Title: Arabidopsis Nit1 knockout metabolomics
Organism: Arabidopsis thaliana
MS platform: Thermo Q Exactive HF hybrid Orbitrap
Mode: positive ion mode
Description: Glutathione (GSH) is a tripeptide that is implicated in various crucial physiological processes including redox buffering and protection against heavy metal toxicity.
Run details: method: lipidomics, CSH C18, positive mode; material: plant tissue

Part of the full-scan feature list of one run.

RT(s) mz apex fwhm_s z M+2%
312 801.5501 7.4e5 3 1 -
312 478.3899 4.7e5 3 - -
313 580.4944 8.9e5 2 - -
313 643.5309 8.6e5 3 1 -
313 644.5619 7.8e5 2 - -
313 214.1056 5.1e5 4 - -
313 747.6078 3.8e5 3 - -
313 132.1384 3.5e5 4 - -
313 367.2676 3.5e5 2 - -
313 991.6349 5.5e5 3 1 -
313 778.5965 4.6e5 3 - -
313 585.4304 4.4e5 4 1 -
313 1006.6641 3.9e5 3 - -
313 941.5402 3.8e5 3 - -
313 214.1463 3.7e5 18 - -
314 517.4859 3.2e5 4 - -
314 480.5507 1.3e6 4 1 -
314 986.6785 9.2e5 5 1 -
314 629.2258 5.6e5 5 - -
315 214.0324 3.7e5 5 - -
315 848.5082 3.5e5 5 - -
315 767.5641 2.2e6 5 - -
315 236.1679 1.8e6 16 - -
315 907.6075 1.5e6 5 - -
315 836.6366 5.0e5 3 1 -
315 907.6898 3.6e5 4 - -
316 1008.6459 5.1e5 4 1 50
316 994.6289 1.5e6 5 1 38
316 216.0950 9.1e5 17 - -
316 214.1017 8.9e5 3 - -
316 905.5070 3.9e5 4 - -
317 281.1653 7.3e5 16 - -
317 226.8766 3.3e6 6 2 -
317 948.6618 2.6e6 3 1 15
317 771.5167 2.6e6 3 1 -
317 227.1272 2.4e6 6 2 -
317 226.8838 2.0e6 6 2 -
317 749.5348 2.0e6 5 1 -
317 227.1344 1.4e6 6 - -
317 792.5626 8.7e5 6 1 72
317 826.5951 6.2e5 2 - -
317 908.3885 5.7e5 3 - -
317 569.4355 4.6e5 4 - -
317 193.1432 4.3e5 3 - -
317 553.4391 3.3e5 2 - -
317 953.6159 3.2e6 3 1 23
317 921.5024 1.8e6 3 1 36
317 800.6557 8.4e5 5 1 -
317 765.6179 7.2e5 5 - -
317 209.0811 5.5e5 4 - -
318 885.5544 3.8e6 8 1 -
318 392.7784 3.6e6 3 2 -
318 704.5230 1.7e6 3 1 -
318 812.6175 1.1e6 4 1 -
318 690.5089 6.8e5 4 1 -
318 887.4954 6.3e5 4 - -
318 714.5069 6.1e5 4 - -
318 575.5048 5.9e5 2 - -
318 740.5223 4.2e5 3 - -
318 745.5932 4.0e5 13 - -
318 214.0710 3.9e5 4 - -
318 975.5099 3.7e5 3 1 -
318 580.4943 3.5e6 3 1 7
318 814.5597 1.1e6 4 - -
318 585.4507 1.0e6 3 1 -
318 738.5088 4.7e5 3 - -
318 603.5349 3.3e5 3 - -
319 214.1005 1.1e6 7 - -
319 601.5193 1.1e6 3 1 -
319 747.6094 4.6e5 4 - -
319 304.2109 3.8e5 2 - -
320 758.5701 2.4e6 4 - -
320 756.5548 2.3e6 3 1 -
320 611.4651 1.5e6 3 1 -
320 888.6321 1.5e6 2 1 -
320 887.5663 1.4e6 4 1 -
320 185.6314 1.4e6 3 - -
320 751.5335 1.4e6 3 1 -
320 583.4156 1.0e6 3 1 -
320 903.5653 9.4e5 9 1 -
320 888.5043 9.3e5 4 - -
320 185.6367 8.7e5 3 - -
320 911.4881 8.5e5 3 1 44
320 209.0811 6.4e5 2 - -
320 185.8821 6.2e5 3 - -
320 797.5194 4.4e5 6 1 -
320 820.5848 4.3e5 4 1 -
320 743.6214 4.1e5 2 - -
320 185.8874 4.1e5 2 - -
320 747.5798 3.7e5 2 - -
320 778.5394 3.5e5 4 - -
320 371.2411 3.4e5 2 - -
320 866.5905 3.2e5 4 1 -
320 769.4890 9.2e5 5 1 -
320 933.5758 5.5e5 4 1 -
320 605.5155 5.3e5 3 - -
320 867.5433 5.1e5 3 1 -
320 214.1015 1.3e6 12 - -
320 605.5502 4.4e5 3 1 -
320 144.1749 4.4e5 11 - -
321 786.5049 8.6e5 4 1 -
321 551.4257 5.2e5 11 - -
321 812.5808 5.1e5 4 1 -
321 259.1478 4.1e5 9 - -
321 445.3682 1.1e6 4 1 -
321 188.0550 5.7e5 11 - -
322 406.7942 7.5e5 4 2 -
322 478.3899 6.6e5 6 - -
322 242.1210 6.2e5 17 - -
322 191.0706 4.2e5 4 - -
322 308.2077 3.5e5 13 - -
322 993.6327 3.4e5 7 - -
323 301.1413 4.0e6 4 1 -
323 436.3426 1.1e6 8 1 -
323 413.2667 1.1e6 4 1 -
323 484.4522 5.8e5 3 1 -
323 258.0979 5.4e5 17 - -
323 551.5043 5.1e5 3 1 -
323 512.4835 4.4e5 3 - -
323 230.1405 3.4e5 6 - -
324 567.4205 1.9e6 3 1 -
324 194.1215 3.3e5 9 - -
324 611.5565 3.2e5 4 1 -
324 522.5979 2.5e6 3 1 -
324 810.6086 2.3e6 2 1 -
324 815.5656 2.3e6 3 1 16
324 653.4549 2.0e6 2 1 -
324 659.5364 1.6e6 2 - -
324 214.0804 1.0e6 4 - -
324 740.5481 5.1e5 3 1 -
324 702.6049 3.2e5 2 - -
325 615.4992 3.2e6 2 1 9
325 788.6258 1.8e6 4 1 -
325 158.1284 9.9e5 3 - -
325 538.5198 6.7e5 2 - -
325 158.1326 6.3e5 2 - -
325 335.2585 6.1e5 3 - -
325 597.4885 5.7e5 2 1 -
325 850.5545 4.3e5 2 - -
325 158.3793 4.2e5 2 - -
325 159.0305 8.0e5 17 3 -
325 142.0041 3.4e5 6 - -
325 773.5317 1.3e6 6 1 20
325 931.5604 4.9e5 4 1 -
326 772.0781 1.0e6 2 - -
326 195.1576 3.5e5 5 - -
326 786.7133 3.4e5 2 - -
326 784.5447 2.1e6 4 1 -
326 760.2019 5.1e5 4 - -
327 190.3937 3.7e6 2 - -
327 311.2583 3.3e6 3 1 -
327 577.5198 3.2e6 3 1 -
327 593.5146 3.1e6 3 1 -
327 190.3992 2.5e6 2 - -
327 184.0735 1.3e6 3 - -
327 595.5286 1.1e6 3 - -
327 814.6414 6.9e5 4 1 -
327 234.1617 4.6e5 2 - -
327 193.3960 4.2e5 3 - -
327 144.8813 3.7e5 2 - -
327 337.2740 3.3e6 3 1 -
327 193.1450 9.5e5 3 - -
327 755.5663 6.8e5 2 - -
327 508.5455 6.5e5 4 - -
327 193.1504 6.0e5 3 - -
327 610.5413 5.6e5 3 - -
328 304.2084 5.6e5 3 - -
328 411.3626 3.8e5 3 - -
328 793.5225 7.6e5 3 - -
329 800.6256 3.3e6 3 1 14
329 756.5544 1.3e6 3 1 -
329 964.6923 3.3e5 5 - -
329 1194.8195 2.7e6 4 1 -
330 216.0952 8.4e5 8 - -
330 141.0006 4.1e6 72 - -
330 325.2208 6.1e5 7 - -
330 196.8977 5.1e5 4 - -
330 809.0843 4.0e5 2 - -
330 578.5129 3.7e5 3 - -
331 556.5309 1.8e6 3 1 -
331 931.5079 8.6e5 4 1 -
332 929.5047 2.3e6 4 - -
332 594.5104 1.3e6 4 1 -
332 619.5303 1.2e6 3 1 -
332 826.6412 8.4e5 3 1 -
332 906.5165 8.3e5 2 - -
332 840.6567 6.5e5 4 1 -
332 226.8766 6.4e5 4 2 -
332 601.5195 6.4e5 3 1 -
332 629.2256 6.0e5 4 1 -
332 227.1273 5.3e5 4 - -
332 583.4157 4.3e5 5 - -
332 226.8837 4.0e5 4 - -
332 692.5232 3.8e5 4 - -
332 877.5468 3.8e5 2 1 -
332 569.4358 3.5e5 6 - -
332 227.1343 3.3e5 3 - -
333 123.6391 4.9e5 4 - -
333 772.7180 3.9e5 3 1 -
333 994.6288 3.5e5 3 1 -
